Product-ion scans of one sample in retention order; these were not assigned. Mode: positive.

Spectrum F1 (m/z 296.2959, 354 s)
98.9826	288
143.0885	206
145.1023	195
147.0360	212
155.0353	250
160.1314	250
167.8528	195
204.0432	147
228.1723	271
252.1998	239
257.2499	423
263.9997	277
266.7261	250
281.0515	119
282.2906	163
294.2135	239
294.2510	217
296.2949	999

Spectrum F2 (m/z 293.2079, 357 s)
125.0983	275
142.1233	258
143.1361	208
152.1153	230
160.1333	999
161.0595	219
161.1324	331
162.1422	185
201.0213	314
249.1404	152
251.1548	298
273.2297	342
274.2207	236
277.1516	247
285.8156	152
291.1867	225
291.2104	219
293.2069	354

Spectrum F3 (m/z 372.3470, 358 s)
149.0627	264
183.1533	276
213.1336	276
228.1030	308
253.2132	496
253.2627	295
268.2687	258
269.2638	289
271.2628	251
274.7910	251
281.2415	509
282.2539	339
282.2804	264
306.3119	440
335.2623	258
336.3244	597
337.3395	327
370.3289	999

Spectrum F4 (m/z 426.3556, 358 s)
93.0724	97
145.0111	84
145.0998	80
149.1332	78
199.1268	82
199.1718	84
245.0673	99
307.2616	208
308.2555	91
321.1663	80
357.1395	82
366.2226	95
385.2112	80
387.1666	78
411.2960	109
424.2550	97
424.8250	126
426.3605	999

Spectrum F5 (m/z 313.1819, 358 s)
107.0895	380
141.1521	177
143.0027	279
146.0699	299
149.0634	333
152.1079	265
189.8386	217
199.1381	238
219.0836	279
221.0324	258
271.1284	292
275.2048	292
287.1797	435
295.1588	421
296.2917	136
298.3105	238
311.1523	279
313.1862	999

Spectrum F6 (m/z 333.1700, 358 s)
99.0994	144
109.0674	166
121.0253	205
132.9825	188
145.1214	188
175.0363	153
237.0557	188
253.2106	999
273.0060	157
277.1416	175
290.1891	179
295.1836	161
306.6895	196
313.1039	240
313.1814	148
331.1389	170
331.1715	153
331.1940	179

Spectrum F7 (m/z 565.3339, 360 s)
147.1158	186
188.1016	140
201.1258	143
207.0591	146
209.0771	164
253.2060	161
262.1922	174
322.3052	140
329.9420	168
355.1418	140
445.2962	143
447.2763	149
461.2261	152
500.2839	152
502.1641	161
562.8355	164
563.3570	239
565.3303	999

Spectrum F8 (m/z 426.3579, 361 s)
107.0875	66
115.0263	77
123.1120	86
178.8110	71
230.8918	77
263.7411	77
269.0158	109
291.1935	90
307.2687	350
308.2926	99
313.2309	77
322.3120	69
323.3134	88
346.8278	81
357.1292	94
363.1369	97
367.2594	73
426.3585	999

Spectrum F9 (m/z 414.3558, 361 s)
96.0311	89
111.0823	73
222.1641	85
223.0698	73
282.2772	82
290.7013	65
295.2609	350
296.2626	211
319.1510	78
327.1212	90
355.1556	141
357.1419	67
397.2600	68
403.2320	74
409.2204	78
412.3601	127
412.4352	70
414.3564	999

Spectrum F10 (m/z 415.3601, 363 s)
173.0855	271
235.1293	343
280.1979	295
281.2749	277
285.1329	289
295.2635	999
296.2821	295
296.3061	283
357.1513	445
358.1556	343
377.4313	253
391.1749	271
392.0728	391
396.2173	253
405.8054	289
412.2490	283
413.3291	463
415.3610	427

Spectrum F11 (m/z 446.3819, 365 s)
145.0999	137
190.9591	151
222.9687	131
232.1484	201
283.1204	184
283.2648	409
284.2601	154
300.6762	171
319.2932	171
341.3018	127
345.1879	137
357.1407	158
371.1789	158
408.1261	141
444.2090	151
444.3157	131
444.3661	194
446.3856	999

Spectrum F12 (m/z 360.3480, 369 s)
95.0391	116
153.1776	111
160.9080	158
247.0060	111
250.0806	124
260.1820	127
269.2248	116
307.3103	166
324.3283	100
325.0298	132
325.3204	90
342.2989	124
342.3401	163
342.3947	121
345.2360	108
358.2199	121
358.3305	390
360.3476	999

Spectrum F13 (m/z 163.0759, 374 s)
105.0347	348
106.0358	100
120.0793	136
122.0830	83
135.0401	119
141.1385	114
145.0808	76
146.0003	79
146.0843	95
147.0878	117
149.1139	95
161.1012	102
163.0754	999

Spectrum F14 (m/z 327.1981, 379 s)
98.9846	127
105.0686	115
137.0965	118
159.0115	115
179.1465	169
199.0455	109
233.2322	160
249.1844	109
252.2694	112
267.2724	175
285.2764	199
286.2924	145
309.1516	163
309.2881	166
314.6624	133
321.2235	142
325.1302	115
327.2009	999

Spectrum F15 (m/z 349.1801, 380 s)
96.8657	406
160.1415	515
165.1335	343
218.1778	484
229.1051	125
241.1022	515
280.0715	999
288.1317	468
293.1631	406
301.1699	765
310.6650	624
347.2355	531

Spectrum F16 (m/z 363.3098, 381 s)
116.9681	782
147.0795	566
191.1791	466
193.0907	583
196.1251	999
197.1241	682
243.1025	633
244.7871	516
281.2216	283
303.1382	366
324.1942	633
329.2843	666
329.3096	316
342.1957	766
346.7239	300
347.2614	466
361.2318	500
363.3144	566

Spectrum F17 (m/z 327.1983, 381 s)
91.0542	376
105.0707	294
109.0944	229
114.1380	241
137.0126	282
159.0052	241
169.1935	282
171.0156	288
177.9870	359
261.2262	270
265.2622	235
267.2333	288
267.2821	323
285.0554	247
285.2855	282
287.2169	229
325.1552	259
327.2011	999

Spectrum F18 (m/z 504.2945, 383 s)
102.0911	73
109.1028	79
124.0833	92
133.0905	76
166.0862	82
177.0008	71
195.0036	76
225.1284	82
253.1553	73
261.1106	76
283.2627	124
363.3132	73
370.1828	76
403.0563	85
420.2152	74
463.2242	82
464.7931	70
504.2966	999

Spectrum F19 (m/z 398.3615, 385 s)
105.0749	72
109.1049	49
131.0847	50
145.9427	58
187.1449	62
197.0517	49
267.9302	52
283.2614	86
296.2952	60
308.1938	52
309.2809	141
310.2718	57
319.2811	76
341.0779	49
355.2358	59
383.3470	51
396.3486	53
398.3634	999

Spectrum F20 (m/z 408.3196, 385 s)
135.1186	771
212.0632	806
223.0284	684
239.1134	824
249.7410	789
267.2271	614
267.2531	718
273.0820	578
278.1467	999
306.2370	736
311.2373	789
318.2063	701
319.2118	929
336.3350	596
339.1621	789
369.1661	824
377.1999	754
406.3313	596

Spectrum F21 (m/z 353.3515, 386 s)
83.9501	68
97.1029	68
125.1051	71
141.1054	73
174.9233	88
179.8585	78
225.1971	68
265.9597	75
290.2979	83
292.1589	93
309.3286	222
311.3324	78
318.1956	87
324.3347	75
332.1182	81
335.3479	70
351.3457	78
353.3523	999

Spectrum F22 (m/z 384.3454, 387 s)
110.0590	101
129.9819	83
217.1092	90
239.2949	101
273.9837	88
283.2621	319
285.2794	101
288.1521	81
307.9108	96
326.3947	81
326.9846	117
330.1771	83
340.8573	88
343.3445	88
364.1921	88
366.2382	99
367.2748	87
384.3473	999

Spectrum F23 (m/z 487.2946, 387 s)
133.0873	145
158.8723	103
177.1097	118
239.1415	162
241.1487	90
257.2788	95
287.0755	94
301.2789	116
318.2133	90
365.1463	101
366.1468	95
375.1772	95
383.1574	156
407.1929	107
407.3378	999
408.3399	136
485.2884	391
485.7880	151

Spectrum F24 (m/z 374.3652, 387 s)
117.0694	96
149.1382	100
157.0640	105
192.8973	115
231.1037	90
272.1356	100
283.2667	468
284.2659	224
324.2984	109
331.1216	129
343.1833	90
355.2751	90
356.3583	162
357.7306	113
372.1563	242
372.2753	127
372.3442	999
374.3628	458

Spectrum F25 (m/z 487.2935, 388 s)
132.1690	123
133.0852	267
195.7740	128
230.8644	116
239.1511	118
257.2465	196
283.2643	113
302.1513	125
339.2238	137
383.1598	163
407.3383	987
408.3432	182
410.3305	120
432.2195	118
470.2401	116
479.2444	118
484.8475	144
485.2884	999

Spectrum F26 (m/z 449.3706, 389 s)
126.0506	62
129.1324	67
144.1521	74
147.0796	66
211.0788	68
222.9779	66
243.1521	71
255.9651	64
257.2435	62
261.0654	73
276.0991	68
293.2516	63
307.2474	69
365.1481	84
407.1878	89
408.1742	64
411.6675	64
449.3697	999

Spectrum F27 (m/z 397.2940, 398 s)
96.0760	86
99.0440	146
113.0584	77
121.0692	113
133.0846	93
157.9530	82
162.0891	100
230.7769	102
271.1542	999
272.1546	84
275.9173	87
294.9308	98
297.2833	170
298.2820	97
309.2768	206
321.1236	84
353.2914	78
397.2965	193

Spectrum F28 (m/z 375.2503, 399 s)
97.0126	72
158.0155	81
187.7741	81
200.9564	68
257.0264	59
286.1353	52
294.2305	78
314.7895	56
319.0194	71
330.8606	64
332.2993	77
333.2322	70
350.2419	58
364.4311	54
372.3466	82
373.1641	55
373.3520	107
375.2505	999

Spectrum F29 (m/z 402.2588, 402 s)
128.0312	155
240.1422	227
272.1650	148
283.2606	281
284.2681	285
297.8773	173
310.2828	188
340.9711	148
360.6988	206
391.2658	148
399.2458	184
399.3057	357
399.3690	177
400.1969	263
400.2484	170
400.3134	307
400.3765	159
402.2592	999

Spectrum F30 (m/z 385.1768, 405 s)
102.0894	66
135.0791	74
194.1070	66
247.1342	74
251.0823	83
253.1995	93
265.2202	69
297.9666	69
305.2311	66
311.2897	79
340.7653	69
342.2208	67
344.1718	79
362.2273	72
369.3370	67
383.2259	101
383.2570	67
385.1779	999

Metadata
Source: Homo sapiens
Mass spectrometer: maXis
Study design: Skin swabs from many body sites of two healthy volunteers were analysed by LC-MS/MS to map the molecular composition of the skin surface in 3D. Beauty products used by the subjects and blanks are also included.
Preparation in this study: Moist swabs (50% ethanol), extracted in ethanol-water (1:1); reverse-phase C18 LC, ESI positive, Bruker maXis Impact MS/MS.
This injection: method: electrospray ionization (positive), C18 reverse phase, maXis Impact; material: skin swab; extract: ethanol-water (1:1); clinical group: healthy
Dataset: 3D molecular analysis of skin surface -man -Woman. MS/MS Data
